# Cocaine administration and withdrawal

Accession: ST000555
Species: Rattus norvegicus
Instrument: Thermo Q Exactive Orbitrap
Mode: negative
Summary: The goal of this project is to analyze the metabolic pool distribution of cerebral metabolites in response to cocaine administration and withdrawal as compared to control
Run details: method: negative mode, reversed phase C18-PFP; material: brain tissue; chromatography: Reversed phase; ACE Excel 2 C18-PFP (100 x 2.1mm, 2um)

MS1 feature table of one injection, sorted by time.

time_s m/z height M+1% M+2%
33 237.0 8.1e3 - -
33 404.2 5.7e3 - -
33 205.0 3.1e4 8 4
33 191.0 1.3e4 18 -
33 276.1 1.1e4 - -
34 169.1 1.0e4 - -
34 303.1 1.9e4 - -
34 579.1 6.8e3 - -
35 236.1 8.3e3 - -
35 372.9 6.2e3 - -
36 319.0 3.8e4 - -
36 464.0 2.0e4 - -
36 519.0 1.9e4 - -
36 231.0 1.7e4 - -
36 426.7 6.0e3 - -
36 87.0 5.5e4 - -
36 471.9 4.1e4 24 -
36 85.1 3.6e4 - -
36 562.5 3.1e4 - -
36 586.5 2.9e4 - -
36 488.0 2.8e4 - -
36 294.9 2.7e4 10 -
36 552.6 2.6e4 - -
36 424.8 2.5e4 - -
36 461.1 1.9e4 - -
36 99.0 1.6e4 - -
36 660.1 1.4e4 - -
36 515.0 1.2e4 - -
36 490.8 1.0e4 - -
36 512.8 9.3e3 - -
36 684.5 6.6e3 - -
36 650.8 6.4e3 - -
36 229.1 4.0e4 - -
36 484.8 2.8e4 - -
36 327.0 2.3e4 - -
36 569.7 2.1e4 - -
36 416.9 2.0e4 - -
36 593.6 1.9e4 - -
36 143.1 1.4e4 - -
36 440.1 1.3e4 - -
